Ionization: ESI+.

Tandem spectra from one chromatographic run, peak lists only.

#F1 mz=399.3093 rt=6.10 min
main peaks [>20%]:
115.9623, 399.3088
other peaks [<20%]:
74.9367, 116.9687, 117.9612, 126.9655, 131.9749, 133.1031, 133.9725, 159.9710, 229.9209, 287.1302, 311.2973, 393.9694

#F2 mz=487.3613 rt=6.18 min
main peaks [>20%]:
487.3607
other peaks [<20%]:
317.1791

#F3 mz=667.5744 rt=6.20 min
main peaks [>20%]:
133.0863, 667.5732
other peaks [<20%]:
89.0626, 144.0790, 166.0905, 177.1132, 188.1055, 309.2815, 375.1949, 622.0253, 651.9712, 657.1987, 664.6993, 664.8713

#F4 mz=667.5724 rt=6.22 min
main peaks [>20%]:
667.5734
other peaks [<20%]:
89.0617, 124.0815, 133.0868, 166.0891, 177.1132, 210.1166, 232.1272, 622.0333, 651.9648, 664.3690, 664.5366, 664.8705, 665.2038

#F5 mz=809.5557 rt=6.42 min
main peaks [>20%]:
809.5603
other peaks [<20%]:
89.0616, 133.0873, 146.0943, 177.1109, 281.1841, 317.1973, 534.5162, 552.5433, 696.3826, 776.1832, 806.7791

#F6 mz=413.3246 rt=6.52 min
main peaks [>20%]:
413.3262
other peaks [<20%]:
110.1070, 151.0754, 177.0930, 191.1041

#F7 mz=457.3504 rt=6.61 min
main peaks [>20%]:
457.3510
other peaks [<20%]:
85.0302, 173.0211, 282.2791, 283.2819, 455.3137

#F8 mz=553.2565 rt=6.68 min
main peaks [>20%]:
553.2565
other peaks [<20%]:
89.0592, 90.9764, 133.0854, 161.0453, 177.1115, 265.1436, 298.3453, 349.1809, 393.2084, 419.1850, 550.4744, 550.6295, 551.6311

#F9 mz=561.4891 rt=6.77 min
main peaks [>20%]:
561.4845
other peaks [<20%]:
89.0608, 109.1033, 123.1158, 144.0767, 165.1638, 279.2344, 293.2461, 321.2776, 391.3529, 405.3698, 449.3633, 543.4801, 559.4103

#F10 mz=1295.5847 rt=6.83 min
main peaks [>20%]:
637.3073, 659.2883, 660.2926
other peaks [<20%]:
357.2798, 581.2100, 581.2449, 638.3130, 639.3120, 654.5204, 661.3071

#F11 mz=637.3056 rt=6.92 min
main peaks [>20%]:
133.0882, 147.1154, 177.1118, 337.0271, 357.2761, 393.0856, 525.1754, 581.2428, 582.2451, 634.3498, 634.7556, 635.0184, 635.3533, 637.3094

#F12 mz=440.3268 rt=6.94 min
main peaks [>20%]:
158.0340, 440.3262
other peaks [<20%]:
160.0497, 160.9912, 170.9969, 189.0220, 199.0753, 305.2820, 306.2859, 315.1606, 333.1737, 401.3009, 422.3143, 437.4408

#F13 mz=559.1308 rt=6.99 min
main peaks [>20%]:
559.1323
other peaks [<20%]:
124.0793, 133.0848, 168.1085, 177.1138, 225.0593, 269.0000, 277.1804, 287.0104, 301.0649, 301.2147, 356.0706, 357.0687

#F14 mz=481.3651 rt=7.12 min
main peaks [>20%]:
481.3639
other peaks [<20%]:
308.2972, 313.2764

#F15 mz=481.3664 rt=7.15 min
main peaks [>20%]:
313.2738, 481.3657
other peaks [<20%]:
117.9594, 123.1163, 167.0033, 240.9152, 256.9293, 266.9253, 308.2933, 309.3005, 320.9703, 467.3499, 479.2567, 479.3467

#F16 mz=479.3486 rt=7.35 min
main peaks [>20%]:
479.3528
other peaks [<20%]:
209.0725, 308.2984

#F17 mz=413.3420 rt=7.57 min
main peaks [>20%]:
413.3400
other peaks [<20%]:
69.0697, 81.0707, 83.0867, 133.1005, 149.1326, 151.0772, 161.1310, 163.0726, 175.1111, 209.0805, 253.1996, 395.3312, 396.3349

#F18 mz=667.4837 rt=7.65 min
main peaks [>20%]:
411.3410, 412.3443, 439.3351, 495.2659, 496.2718, 552.3310, 597.4166, 608.3939, 664.4412
other peaks [<20%]:
116.0718, 229.1552, 524.5057, 664.5362, 664.9409

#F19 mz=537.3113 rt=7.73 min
main peaks [>20%]:
282.2815, 537.3108
other peaks [<20%]:
256.2645, 266.9911, 281.2955, 283.2699, 311.2979, 312.3027, 371.1686, 479.2670, 535.2773

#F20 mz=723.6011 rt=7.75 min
main peaks [>20%]:
685.4359, 686.4391, 723.6014
other peaks [<20%]:
495.2625, 551.3298, 607.3931, 608.3997, 663.4517, 664.4603, 687.4423

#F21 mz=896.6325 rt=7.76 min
main peaks [>20%]:
282.2807, 554.5146, 555.5189, 572.5244, 573.5286
other peaks [<20%]:
264.2703, 272.2603, 283.2813, 300.2911, 318.2971, 536.5049, 537.5103, 556.5189, 574.5365

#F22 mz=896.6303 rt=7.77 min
main peaks [>20%]:
282.2791, 554.5154, 555.5191, 572.5249, 573.5276
other peaks [<20%]:
264.2710, 272.2613, 283.2858, 300.2911, 314.2691, 536.5047, 537.5087, 556.5205, 574.5331

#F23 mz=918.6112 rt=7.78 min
main peaks [>20%]:
918.6108
other peaks [<20%]:
133.0887, 261.1296, 415.0220, 622.0345, 625.9589, 915.6401

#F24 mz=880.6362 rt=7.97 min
main peaks [>20%]:
282.2794, 536.5036, 537.5085, 538.5193, 554.5143, 555.5175, 556.5305, 557.5358
other peaks [<20%]:
217.1026, 264.2701, 300.2922, 520.4999, 539.5201, 558.5370

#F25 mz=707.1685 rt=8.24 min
main peaks [>20%]:
707.1683
other peaks [<20%]:
184.0746, 223.0627, 301.0619, 343.0192, 355.0684, 356.0717, 357.0704, 358.0685, 431.0815, 704.7920, 704.9938, 705.1995, 705.3931

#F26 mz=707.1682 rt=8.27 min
main peaks [>20%]:
707.1664
other peaks [<20%]:
166.0872, 184.0739, 185.0785, 223.0638, 355.0713, 357.0679, 357.2817, 678.5798, 704.5944, 704.7926, 704.9999, 705.1923, 705.4091

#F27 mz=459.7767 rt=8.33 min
main peaks [>20%]:
264.2688, 265.2695
other peaks [<20%]:
97.0273, 115.0385, 176.9726, 198.0216, 218.9775, 236.9880, 240.0872, 279.0007, 321.0073, 339.2058, 341.2018, 414.2480

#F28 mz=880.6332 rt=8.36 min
main peaks [>20%]:
538.5197, 539.5245, 556.5305, 557.5333
other peaks [<20%]:
266.2844, 272.2590, 284.2952, 285.3006, 302.3073, 520.5126, 521.5114, 540.5269, 558.5362

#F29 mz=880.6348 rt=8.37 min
main peaks [>20%]:
538.5195, 539.5226, 556.5305, 557.5334
other peaks [<20%]:
266.2836, 272.2590, 273.2620, 284.2961, 285.2990, 302.3053, 520.5096, 521.5118, 540.5264, 558.5373

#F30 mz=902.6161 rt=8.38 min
main peaks [>20%]:
902.6169
other peaks [<20%]:
262.2549, 264.2714, 702.5107, 739.5419, 900.5483, 900.6300

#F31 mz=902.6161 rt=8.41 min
main peaks [>20%]:
902.6171
other peaks [<20%]:
701.5055, 764.5450, 900.5962

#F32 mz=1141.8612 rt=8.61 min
main peaks [>20%]:
357.2793, 358.2842
other peaks [<20%]:
339.2694, 359.2850, 375.2894, 713.5506, 714.5503, 731.5583, 732.5654, 749.5711, 1123.8519, 1141.8645

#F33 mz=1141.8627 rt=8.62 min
main peaks [>20%]:
357.2801, 358.2828
other peaks [<20%]:
339.2686, 340.2721, 359.2845, 375.2873, 713.5515, 714.5587, 731.5574, 732.5670, 749.5726, 1141.8644

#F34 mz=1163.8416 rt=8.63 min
main peaks [>20%]:
1163.8442
other peaks [<20%]:
357.2868

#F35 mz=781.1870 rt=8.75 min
main peaks [>20%]:
781.1882
other peaks [<20%]:
223.0651, 281.0537, 282.0512, 299.0683, 341.0161, 355.0710, 356.0705, 357.0665, 359.0289, 361.0260, 371.1029, 372.0994, 431.0889

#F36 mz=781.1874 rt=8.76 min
main peaks [>20%]:
781.1868
other peaks [<20%]:
223.0620, 225.0591, 281.0523, 299.0620, 325.2762, 343.0178, 355.0687, 356.0714, 357.0699, 359.0296, 373.1005, 431.0827, 432.0903

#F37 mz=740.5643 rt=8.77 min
main peaks [>20%]:
740.5649
other peaks [<20%]:
147.0662, 149.0453, 221.0836, 239.0979, 281.0511, 299.0622, 300.0617, 341.0174, 342.0191, 355.0707, 359.0302, 415.0403, 703.5199

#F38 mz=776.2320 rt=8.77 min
main peaks [>20%]:
223.0655, 281.0520, 282.0526, 285.0080, 299.0622, 355.0709, 356.0734, 359.0278, 371.1025, 429.0876
other peaks [<20%]:
225.0473, 297.0824, 341.0194, 357.0714

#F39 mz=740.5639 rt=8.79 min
main peaks [>20%]:
281.0530, 299.0619, 740.5618
other peaks [<20%]:
147.0646, 149.0456, 225.0464, 239.0942, 300.0605, 341.0164, 345.9798, 355.0721, 359.0320, 415.0341, 464.2910

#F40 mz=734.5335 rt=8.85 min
main peaks [>20%]:
734.5281
other peaks [<20%]:
80.9478, 264.2710, 355.2634, 436.2788, 454.3033, 467.3102, 476.2748, 477.2857, 533.5143, 564.4958, 731.5431, 732.1580, 732.5164

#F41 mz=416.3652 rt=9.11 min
main peaks [>20%]:
150.0680, 151.0758, 416.3647
other peaks [<20%]:
122.0730, 123.0802, 152.0804, 164.0829, 177.0914, 191.1072, 205.1241

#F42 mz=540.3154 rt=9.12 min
main peaks [>20%]:
236.2372, 237.2416, 282.2805, 283.2833, 299.3041
other peaks [<20%]:
235.0055, 251.0010, 262.2554, 263.2553, 264.9807, 281.2957, 463.2700, 481.2774, 513.2657

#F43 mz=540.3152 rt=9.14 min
main peaks [>20%]:
282.2795, 283.2836, 299.3055
other peaks [<20%]:
234.9693, 235.0057, 236.2395, 237.2385, 248.9843, 250.9996, 263.2566, 281.2948, 298.2751, 463.2744, 481.2752

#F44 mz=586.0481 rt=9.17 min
main peaks [>20%]:
475.9934, 558.0160, 586.0483
other peaks [<20%]:
107.0868, 205.1591, 219.1742, 282.2771, 393.9732, 413.9809, 455.9906, 559.0139, 560.0321, 583.4621, 584.5226

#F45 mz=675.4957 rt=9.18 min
main peaks [>20%]:
355.2636, 373.2758, 675.4977
other peaks [<20%]:
135.1166, 159.1206, 245.1524, 247.1696, 337.2586, 356.2688, 357.2753, 435.2824, 590.4783, 659.4946, 673.5105

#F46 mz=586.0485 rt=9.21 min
main peaks [>20%]:
558.0157, 586.0483
other peaks [<20%]:
109.1012, 159.1196, 175.1499, 331.9596, 393.9709, 413.9782, 455.9933, 475.9904, 496.0090, 559.0176, 583.4596, 584.5180

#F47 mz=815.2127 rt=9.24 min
main peaks [>20%]:
221.0854, 239.0963, 281.0532, 299.0630, 355.0700, 356.0699, 357.0677
other peaks [<20%]:
147.0663, 149.0460, 267.0017, 285.0104, 341.0166, 359.0295, 415.0377

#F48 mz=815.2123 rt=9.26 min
main peaks [>20%]:
221.0842, 239.0963, 267.0017, 281.0512, 299.0612, 355.0703, 356.0703
other peaks [<20%]:
149.0454, 285.0110, 300.0647, 326.9680, 359.0291, 535.2720, 813.5765

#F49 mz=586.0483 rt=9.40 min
main peaks [>20%]:
264.2678, 558.0156, 586.0496
other peaks [<20%]:
252.2709, 265.2695, 282.2803, 393.9756, 413.9753, 452.3593, 453.3639, 454.3708, 455.9973, 475.9927, 559.0201

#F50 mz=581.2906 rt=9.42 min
main peaks [>20%]:
452.3633, 453.3643, 558.0151
other peaks [<20%]:
165.0874, 264.2690, 282.2824, 283.2866, 310.3060, 454.3673, 475.9926, 578.6666, 579.4905, 579.5419, 579.6724

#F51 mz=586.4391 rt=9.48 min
main peaks [>20%]:
418.2511, 474.3144, 475.3165, 530.3760, 558.0176
other peaks [<20%]:
306.1281, 362.1890, 419.2556, 427.2551, 475.9955, 476.3207, 531.3801, 559.0207, 586.4381

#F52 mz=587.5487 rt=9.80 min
main peaks [>20%]:
587.5496
other peaks [<20%]:
125.9943, 157.1033, 264.2695, 290.9291, 393.9697, 411.9854, 413.9802, 455.9884, 475.9911, 558.0148, 559.0190, 585.4457, 586.0466

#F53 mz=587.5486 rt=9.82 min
main peaks [>20%]:
587.5480
other peaks [<20%]:
159.1196, 264.2688, 265.2731, 393.9789, 414.9849, 455.9883, 475.9922, 496.0044, 558.0166, 559.0209, 585.0633, 585.4474, 586.0470

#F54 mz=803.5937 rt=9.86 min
main peaks [>20%]:
187.0365, 639.5474, 640.5499, 803.5928
other peaks [<20%]:
115.0762, 117.0901, 157.1211, 175.1335, 188.0411, 639.4835, 641.5529, 801.4896, 801.5486

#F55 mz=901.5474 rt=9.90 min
main peaks [>20%]:
545.2183, 605.2388, 606.2442, 623.2496
other peaks [<20%]:
529.2259, 546.2211, 562.2219, 563.2245, 573.2165, 607.2465, 624.2535, 625.2538, 874.5558, 883.5284

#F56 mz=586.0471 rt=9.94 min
main peaks [>20%]:
558.0162, 586.0501
other peaks [<20%]:
223.0943, 264.2685, 267.9451, 393.9705, 413.9709, 455.9823, 475.9915, 557.9598, 559.0202, 566.5483, 583.2953, 584.4773

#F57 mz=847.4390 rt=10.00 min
main peaks [>20%]:
679.5259, 680.5291
other peaks [<20%]:
190.9024, 397.2724, 679.4579, 681.5341, 682.5491, 683.4659
